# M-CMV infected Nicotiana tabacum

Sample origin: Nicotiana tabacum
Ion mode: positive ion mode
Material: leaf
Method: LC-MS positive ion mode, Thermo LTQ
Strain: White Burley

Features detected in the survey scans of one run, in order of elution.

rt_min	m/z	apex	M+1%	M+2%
5.36	86.9	2.1e5	-	-
5.38	409.5	6.4e4	35	15
5.39	404.3	1.1e5	23	7
5.39	699.7	1.0e6	40	10
5.39	694.3	5.3e5	-	-
5.39	965.9	1.3e5	50	22
5.39	767.3	8.3e4	-	-
5.39	310.2	7.4e4	-	-
5.40	295.3	1.0e5	26	-
5.40	511.5	7.8e4	-	-
5.41	290.3	6.8e5	13	2
5.41	635.2	6.2e5	36	-
5.41	637.7	6.5e4	-	-
5.41	289.3	2.0e6	-	-
5.41	329.4	1.1e6	26	3
5.41	271.3	6.8e5	24	12
5.41	632.5	1.5e5	51	-
5.41	303.5	1.4e5	-	-
5.41	559.5	1.4e5	40	21
5.42	324.1	7.8e5	23	2
5.42	323.4	1.4e5	-	-
5.42	634.5	1.0e5	-	-
5.43	304.2	9.1e5	15	30
5.43	309.3	1.2e5	-	-
5.45	537.6	4.5e5	32	6
5.45	532.3	2.7e5	22	-
5.46	297.3	6.9e4	-	-
5.46	937.8	1.3e6	56	16
5.46	932.5	3.0e5	50	-
5.46	765.8	6.4e4	-	-
5.48	316.2	8.5e4	36	-
5.48	299.2	7.7e4	28	-
5.48	289.2	1.9e6	22	3
5.48	329.4	9.5e5	21	4
5.48	635.3	6.8e5	40	-
5.48	271.3	6.4e5	24	-
5.48	306.2	4.4e5	32	5
5.48	559.6	1.0e5	55	14
5.48	634.6	9.6e4	-	-
5.48	303.4	8.8e4	-	-
5.48	577.5	7.7e4	-	-
5.50	747.8	6.9e4	41	-
5.50	794.4	1.6e5	75	18
5.50	520.4	1.1e5	21	-
5.51	799.8	6.7e5	51	17
5.51	779.8	8.4e4	-	-
5.51	793.8	7.0e4	-	-
5.52	654.3	3.1e5	33	9
5.52	379.2	2.1e5	23	5
5.52	637.5	1.2e5	47	18
5.52	848.7	6.4e4	35	-
5.52	539.6	6.8e4	31	-
5.53	780.8	2.7e5	45	19
5.53	723.7	1.7e5	42	17
5.53	289.3	1.4e5	-	-
5.53	423.3	9.4e4	32	-
5.53	329.4	9.2e4	-	-
5.53	324.3	6.8e4	-	-
5.55	764.4	9.5e5	42	12
5.55	520.6	7.0e4	-	-
5.55	769.8	1.5e6	44	16
5.55	758.7	5.3e5	49	18
5.55	585.7	8.9e4	44	-
5.56	763.7	1.1e5	-	-
5.58	320.2	1.4e5	21	-
5.58	325.5	1.3e5	22	-
5.58	716.5	7.8e4	-	-
5.59	907.7	3.8e5	57	-
5.60	717.7	8.6e4	43	-
5.61	332.2	1.5e5	15	-
5.63	909.7	1.0e5	-	-
5.63	496.6	1.0e5	28	-
5.63	372.2	8.6e4	26	11
5.65	885.7	7.8e5	57	26
5.65	954.5	6.8e5	57	18
5.65	731.7	6.6e4	46	-
5.66	959.8	2.1e6	56	17
5.66	444.3	1.5e5	31	8
5.66	953.8	1.3e5	-	-
5.66	743.7	6.9e4	45	19
5.66	613.7	6.3e4	44	-
5.68	536.2	1.7e5	49	-
5.70	785.8	6.9e4	43	-
5.71	872.8	6.5e5	-	-
5.71	888.7	1.0e5	38	-
5.72	829.8	1.9e5	42	-
5.72	601.5	1.3e5	44	21
5.72	278.5	6.7e4	-	-
5.73	256.3	2.0e5	24	3
5.73	306.1	1.8e5	17	3
5.73	289.3	7.5e4	24	-
5.73	311.4	6.2e4	24	-
5.75	873.8	1.9e5	-	-
5.76	871.8	1.1e6	-	-
5.76	282.5	2.1e5	20	-
5.76	910.8	6.3e4	58	-
5.77	630.5	4.3e5	49	10
5.77	635.7	3.3e5	36	10
5.77	348.2	2.5e6	22	3
5.77	353.4	2.3e6	21	3
5.77	683.1	1.5e6	35	6
5.77	331.3	3.0e5	22	-
5.77	893.7	2.0e5	53	26
5.77	699.7	1.2e5	-	-
5.77	421.2	9.2e4	25	10
5.77	771.7	7.6e4	-	-
5.79	777.9	1.8e5	54	-
5.79	601.6	9.9e4	42	-
5.83	779.9	8.3e4	52	22
5.85	941.9	9.4e4	63	23
5.86	766.4	2.2e5	43	14
5.86	771.8	5.0e5	48	17
5.86	813.8	2.5e5	55	14
5.89	775.9	1.3e5	52	-
5.93	551.6	2.5e5	40	9
5.93	599.5	1.5e5	44	18
5.93	568.6	1.3e5	49	14
5.93	705.8	6.7e4	41	24
5.94	811.8	3.1e5	46	-
5.94	803.9	7.2e4	44	-
5.94	806.0	6.4e4	-	-
5.97	806.8	2.9e5	46	-
5.97	784.7	2.3e5	51	-
5.97	663.6	1.1e5	48	-
5.97	939.9	2.2e5	49	21
5.97	284.4	2.0e5	20	-
5.97	961.8	7.3e4	71	-
5.99	792.4	2.0e6	48	12
5.99	934.5	8.8e4	43	26
6.00	391.2	3.5e5	22	-
6.00	613.7	1.6e5	42	-
6.01	791.8	3.9e5	-	-
6.01	797.8	2.0e6	46	14
6.02	375.5	1.3e5	-	-
6.02	388.3	7.7e4	19	-
6.03	714.4	4.8e5	39	9
6.03	359.3	3.8e5	19	4
6.03	770.5	1.5e5	58	-
6.03	705.9	7.2e4	58	18
6.04	376.2	3.2e6	21	4
6.04	739.0	2.3e6	36	7
6.04	381.5	2.0e6	21	4
6.04	738.0	4.1e5	-	-
6.04	713.8	7.0e4	-	-
6.04	736.9	2.2e5	-	-
6.06	775.8	3.6e5	52	-
6.08	96.2	1.5e5	-	-
6.08	593.6	8.3e4	48	-
6.08	614.6	7.1e4	42	20
6.09	700.5	6.0e5	48	19
6.09	801.8	5.0e5	50	-
6.11	805.9	2.6e6	35	9
6.11	411.0	1.6e5	-	-
6.11	809.8	1.1e5	-	-
6.11	808.7	7.7e4	-	-
6.12	395.3	1.0e7	23	4
6.12	811.2	4.6e6	38	14
6.12	810.6	9.3e5	-	-
6.12	417.5	5.4e5	27	6
6.12	803.9	5.3e5	-	-
6.12	714.4	3.0e5	48	11
6.12	411.9	2.8e5	-	-
6.12	826.2	9.7e4	-	-
6.12	827.3	8.6e4	46	-
6.12	796.0	7.5e4	-	-
6.15	589.6	2.6e5	33	14
6.15	796.5	1.2e5	-	-
6.15	612.3	7.8e4	-	-
6.16	613.7	1.3e5	46	30
6.16	965.8	7.5e4	75	-
6.17	608.5	8.8e5	41	29
6.17	699.9	1.5e5	-	-
6.17	607.9	1.4e5	-	-
6.17	907.1	6.9e4	81	-
6.18	700.6	6.5e5	42	17
6.19	967.9	1.5e5	58	24
6.22	931.8	3.8e5	58	18
6.22	634.5	2.7e5	43	-
6.22	926.5	2.5e5	53	16
6.23	626.3	1.1e5	53	-
6.23	594.3	7.4e4	38	15
6.24	845.4	7.4e4	56	-
6.24	840.4	7.0e4	-	-
6.25	768.5	2.1e5	70	-
6.25	773.8	1.4e5	51	18
6.25	160.9	8.2e4	-	-
6.26	764.5	6.8e4	41	28
6.28	768.4	2.6e5	-	-
6.28	780.7	1.8e5	42	-
6.32	198.9	9.0e4	-	-
6.34	96.8	1.0e6	4	-
6.35	182.0	8.3e4	-	-
6.36	95.5	9.5e4	-	-
6.36	96.1	2.4e5	-	-
6.40	84.0	1.9e5	-	-
6.43	195.8	2.2e5	-	-
6.44	116.0	1.0e5	-	-
6.44	304.1	8.4e4	-	-
6.46	180.1	8.2e4	-	-
6.47	198.1	8.1e4	-	-
